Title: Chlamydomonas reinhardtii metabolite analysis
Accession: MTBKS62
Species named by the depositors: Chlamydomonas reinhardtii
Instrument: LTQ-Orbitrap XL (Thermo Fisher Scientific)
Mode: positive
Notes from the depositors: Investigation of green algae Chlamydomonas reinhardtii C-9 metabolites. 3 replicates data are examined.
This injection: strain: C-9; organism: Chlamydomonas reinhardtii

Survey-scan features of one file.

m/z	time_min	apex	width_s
946.3661	6.73	4.9e4	18
376.0487	6.73	4.9e4	21
610.2113	6.73	4.2e4	65
848.8779	6.73	4.1e4	26
186.0738	6.73	3.9e4	20
309.9855	6.73	3.8e4	24
466.1611	6.73	3.8e4	10
984.3252	6.73	3.7e4	13
380.0875	6.73	3.3e4	15
1133.5418	6.73	3.3e4	29
1256.5319	6.73	3.3e4	15
1893.0526	6.73	3.3e4	18
238.0256	6.77	9.0e4	13
1114.5520	6.77	6.0e4	18
850.8866	6.77	5.3e4	52
612.2083	6.77	4.9e4	74
427.1570	6.77	4.1e4	15
346.1372	6.77	3.3e4	13
164.0726	6.77	3.2e4	21
261.1015	6.82	7.3e4	13
324.1552	6.86	9.6e4	16
473.6861	6.86	5.2e4	25
392.2873	6.86	4.8e4	72
358.2698	6.86	3.8e4	23
908.5092	6.90	1.7e5	51
847.8781	6.90	5.0e4	94
338.3415	6.90	3.1e4	82
449.6754	6.95	2.1e5	20
489.3070	6.95	7.2e4	20
245.1859	6.95	5.8e4	15
898.3441	6.95	5.2e4	20
259.0924	6.95	3.9e4	18
277.1578	6.95	3.7e4	15
330.2386	7.00	4.6e4	18
810.8877	7.00	3.7e4	26
151.0423	7.05	1.7e5	18
316.2117	7.05	7.2e4	28
151.0352	7.05	6.3e4	23
172.9563	7.05	4.8e4	63
167.0128	7.10	1.5e5	53
352.1614	7.10	6.1e4	15
1232.8237	7.10	5.0e4	69
463.2913	7.10	4.5e4	28
946.3111	7.15	7.6e4	23
976.3219	7.21	1.0e5	28
390.6620	7.21	3.9e4	25
551.3514	7.25	2.1e5	48
355.2073	7.25	2.0e5	16
482.6642	7.25	7.3e4	22
235.1698	7.25	3.5e4	124
496.6617	7.25	3.5e4	24
839.3878	7.25	3.5e4	85
1335.8697	7.25	3.3e4	25
1218.3062	7.29	1.7e5	64
378.0461	7.29	6.0e4	37
1219.8115	7.29	4.0e4	53
378.0238	7.29	4.0e4	34
235.1709	7.29	3.6e4	31
541.6150	7.33	1.6e5	40
1253.5310	7.33	1.0e5	37
376.0266	7.33	5.1e4	33
178.0355	7.38	1.9e5	144
236.1777	7.38	6.2e4	179
1149.7636	7.38	6.0e4	31
194.1175	7.38	5.2e4	69
283.1035	7.38	5.0e4	13
245.0953	7.38	4.9e4	15
487.6565	7.38	3.4e4	53
200.1838	7.38	3.2e4	82
150.0760	7.42	4.3e4	19
1217.8047	7.46	1.3e5	53
401.1140	7.51	7.7e4	17
482.2148	7.51	7.7e4	17
1137.2800	7.51	3.6e4	37
1232.3223	7.56	5.8e4	57
261.1015	7.56	4.1e4	12
824.3181	7.56	3.2e4	12
235.1852	7.61	1.0e5	60
235.1755	7.61	9.5e4	65
475.6638	7.61	8.8e4	12
250.0933	7.61	7.9e4	15
238.0256	7.61	5.7e4	15
411.4538	7.61	5.2e4	12
1226.8197	7.61	4.6e4	56
1125.9949	7.61	4.5e4	25
917.9332	7.61	4.2e4	12
1126.3299	7.61	4.2e4	23
235.1711	7.61	3.3e4	17
1227.3212	7.61	3.2e4	120
948.3268	7.66	1.7e5	21
376.0292	7.66	3.3e4	48
151.0614	7.71	1.8e5	15
183.0420	7.71	9.2e4	15
928.3185	7.71	6.3e4	21
175.0533	7.71	5.5e4	15
352.0822	7.71	5.0e4	12
376.2225	7.71	3.1e4	21
810.4409	7.76	7.0e4	30
378.2385	7.76	5.9e4	21
810.4523	7.76	5.5e4	75
